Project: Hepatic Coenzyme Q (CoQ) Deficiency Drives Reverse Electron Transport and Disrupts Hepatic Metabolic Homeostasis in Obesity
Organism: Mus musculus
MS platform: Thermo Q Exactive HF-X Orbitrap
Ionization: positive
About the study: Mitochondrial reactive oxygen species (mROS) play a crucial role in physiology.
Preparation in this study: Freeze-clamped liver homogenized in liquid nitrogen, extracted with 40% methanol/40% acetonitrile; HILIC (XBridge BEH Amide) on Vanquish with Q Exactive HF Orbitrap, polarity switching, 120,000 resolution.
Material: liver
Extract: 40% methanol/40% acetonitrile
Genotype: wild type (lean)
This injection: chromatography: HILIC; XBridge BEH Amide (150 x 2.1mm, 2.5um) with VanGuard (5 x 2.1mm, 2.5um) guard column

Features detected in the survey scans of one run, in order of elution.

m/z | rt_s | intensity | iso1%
116.011 | 549 | 5.2e4 | -
262.103 | 549 | 4.2e4 | -
283.045 | 549 | 2.6e4 | -
115.039 | 549 | 2.6e4 | -
195.006 | 551 | 6.3e4 | -
164.921 | 551 | 3.0e4 | -
360.128 | 551 | 3.0e4 | -
296.972 | 551 | 2.6e4 | -
213.098 | 551 | 2.5e4 | -
369.007 | 552 | 1.8e5 | -
390.989 | 552 | 8.1e4 | -
226.116 | 552 | 7.9e4 | -
204.134 | 552 | 3.6e4 | -
474.174 | 552 | 3.5e4 | -
324.045 | 552 | 2.1e4 | -
302.144 | 552 | 1.8e4 | -
336.153 | 552 | 1.8e4 | -
192.040 | 553 | 6.0e4 | -
310.176 | 553 | 3.3e4 | -
240.171 | 553 | 2.9e4 | -
72.082 | 553 | 2.4e4 | -
202.922 | 555 | 4.5e4 | -
168.946 | 555 | 4.2e4 | -
244.932 | 555 | 3.2e4 | -
144.928 | 555 | 2.9e4 | -
114.067 | 555 | 2.6e4 | -
268.894 | 555 | 2.3e4 | -
180.088 | 556 | 2.3e5 | -
511.097 | 556 | 1.1e5 | -
134.097 | 556 | 1.9e4 | -
393.018 | 558 | 1.4e5 | -
233.067 | 558 | 6.3e4 | -
415.000 | 558 | 5.9e4 | -
208.074 | 558 | 4.1e4 | -
252.078 | 558 | 3.5e4 | -
280.092 | 558 | 2.6e4 | -
235.061 | 558 | 2.4e4 | -
359.125 | 559 | 2.2e5 | -
386.124 | 559 | 6.2e4 | -
345.127 | 559 | 3.8e4 | -
330.098 | 559 | 3.5e4 | -
381.298 | 559 | 3.2e4 | -
281.048 | 560 | 2.2e5 | -
422.036 | 560 | 2.2e5 | -
611.027 | 560 | 1.2e5 | -
346.041 | 560 | 1.1e5 | -
112.051 | 560 | 8.0e4 | -
633.008 | 560 | 5.8e4 | -
605.009 | 560 | 5.3e4 | -
426.992 | 560 | 5.3e4 | -
289.071 | 560 | 4.6e4 | -
307.033 | 560 | 4.0e4 | -
240.998 | 560 | 2.3e4 | -
297.022 | 560 | 2.3e4 | -
263.038 | 562 | 7.9e4 | -
240.001 | 562 | 3.1e4 | -
259.061 | 562 | 2.9e4 | -
292.127 | 562 | 2.1e4 | -
527.159 | 562 | 1.8e4 | -
284.053 | 563 | 4.6e4 | -
134.045 | 563 | 3.1e4 | -
210.074 | 563 | 2.8e4 | -
315.087 | 563 | 2.4e4 | -
282.048 | 563 | 2.3e4 | -
156.042 | 565 | 1.2e5 | -
273.119 | 565 | 2.7e4 | -
178.024 | 565 | 2.1e4 | -
275.935 | 566 | 2.0e4 | -
164.930 | 567 | 1.6e5 | -
262.907 | 567 | 7.7e4 | -
177.958 | 567 | 7.1e4 | -
186.912 | 567 | 5.2e4 | -
284.889 | 567 | 3.3e4 | -
189.074 | 567 | 3.0e4 | -
195.968 | 567 | 2.8e4 | -
240.916 | 567 | 2.6e4 | -
240.925 | 567 | 2.0e4 | -
382.866 | 567 | 2.0e4 | -
218.984 | 569 | 5.9e4 | -
229.050 | 569 | 5.6e4 | -
218.934 | 569 | 3.3e4 | -
300.892 | 569 | 2.1e4 | -
176.924 | 569 | 2.1e4 | -
217.950 | 569 | 2.1e4 | -
322.070 | 570 | 1.8e5 | 9
305.001 | 570 | 1.1e5 | -
207.006 | 570 | 8.6e4 | -
81.034 | 570 | 7.2e4 | -
361.079 | 570 | 5.8e4 | -
339.097 | 570 | 3.9e4 | -
237.979 | 570 | 3.0e4 | -
409.154 | 572 | 7.9e4 | 18
278.064 | 572 | 5.9e4 | -
335.125 | 572 | 5.1e4 | -
225.016 | 572 | 5.1e4 | -
129.053 | 572 | 3.2e4 | -
326.983 | 572 | 2.0e4 | -
261.037 | 573 | 1.6e5 | -
299.121 | 573 | 7.3e4 | -
231.066 | 573 | 4.0e4 | -
116.011 | 573 | 3.1e4 | -
180.087 | 573 | 2.0e4 | -
303.087 | 573 | 1.9e4 | -
124.938 | 573 | 1.8e4 | -
324.059 | 574 | 2.5e5 | -
185.990 | 574 | 1.3e5 | -
112.051 | 574 | 1.1e5 | -
346.041 | 574 | 7.0e4 | -
207.972 | 574 | 5.3e4 | -
358.122 | 574 | 4.9e4 | -
259.129 | 574 | 4.8e4 | -
221.000 | 574 | 4.1e4 | -
283.967 | 574 | 3.2e4 | -
617.052 | 574 | 3.0e4 | -
305.949 | 574 | 2.9e4 | -
327.008 | 574 | 2.9e4 | -
283.045 | 574 | 2.6e4 | -
349.100 | 574 | 2.0e4 | -
120.966 | 576 | 4.8e4 | -
413.266 | 576 | 4.7e4 | 32
272.172 | 576 | 2.8e4 | -
336.140 | 576 | 1.9e4 | -
112.076 | 577 | 2.6e4 | -
631.150 | 578 | 1.5e5 | -
216.040 | 578 | 1.3e5 | -
96.081 | 578 | 5.8e4 | -
192.051 | 578 | 3.8e4 | -
653.132 | 578 | 3.8e4 | -
242.907 | 578 | 2.0e4 | -
220.926 | 580 | 3.2e4 | -
226.905 | 580 | 2.1e4 | -
177.124 | 580 | 1.8e4 | -
152.057 | 581 | 1.1e5 | -
386.047 | 581 | 8.1e4 | -
136.074 | 581 | 3.7e4 | -
133.076 | 583 | 1.9e4 | -
140.995 | 584 | 1.6e5 | -
291.048 | 584 | 1.2e5 | -
139.039 | 584 | 1.1e5 | -
335.011 | 584 | 1.1e5 | -
255.027 | 584 | 8.3e4 | -
229.590 | 584 | 7.3e4 | -
191.011 | 584 | 5.9e4 | -
308.074 | 584 | 3.9e4 | -
168.990 | 584 | 2.4e4 | -
197.130 | 584 | 2.4e4 | -
225.016 | 585 | 1.1e5 | -
251.070 | 585 | 6.1e4 | -
127.039 | 585 | 4.7e4 | -
535.164 | 585 | 3.5e4 | -
194.079 | 585 | 2.6e4 | -
305.001 | 587 | 8.9e4 | -
479.151 | 587 | 8.8e4 | -
265.116 | 587 | 6.4e4 | -
316.979 | 587 | 3.4e4 | -
240.079 | 587 | 2.8e4 | -
207.006 | 587 | 2.3e4 | -
302.103 | 587 | 1.8e4 | -
340.081 | 588 | 2.0e5 | 11
271.040 | 588 | 9.6e4 | -
436.143 | 588 | 8.6e4 | -
288.087 | 588 | 8.1e4 | -
272.039 | 588 | 5.7e4 | -
230.086 | 588 | 4.1e4 | -
185.098 | 588 | 2.4e4 | -
297.022 | 588 | 2.2e4 | -
254.975 | 588 | 2.0e4 | -
157.134 | 588 | 1.8e4 | -
214.048 | 590 | 6.8e4 | -
362.086 | 590 | 3.1e4 | -
519.091 | 591 | 2.2e5 | 22
261.048 | 591 | 1.7e5 | 21
303.048 | 591 | 4.3e4 | -
258.110 | 591 | 3.6e4 | -
734.003 | 591 | 3.3e4 | -
172.988 | 591 | 3.1e4 | -
740.019 | 591 | 2.1e4 | -
144.950 | 592 | 1.5e5 | -
450.019 | 592 | 1.5e5 | 10
145.013 | 592 | 7.8e4 | -
146.948 | 592 | 7.2e4 | -
103.937 | 592 | 4.4e4 | -
144.961 | 592 | 2.9e4 | -
172.170 | 592 | 2.8e4 | -
272.035 | 592 | 2.4e4 | -
371.163 | 592 | 2.3e4 | -
408.180 | 592 | 2.1e4 | -
356.514 | 592 | 2.1e4 | -
120.012 | 592 | 2.1e4 | -
211.181 | 592 | 1.8e4 | -
283.045 | 592 | 1.8e4 | -
635.142 | 594 | 1.4e5 | 22
678.065 | 594 | 1.4e5 | 29
162.993 | 594 | 7.9e4 | -
450.158 | 594 | 7.5e4 | -
192.967 | 594 | 6.9e4 | -
196.073 | 594 | 6.4e4 | -
198.089 | 594 | 5.9e4 | -
187.999 | 594 | 4.7e4 | -
235.992 | 594 | 4.6e4 | -
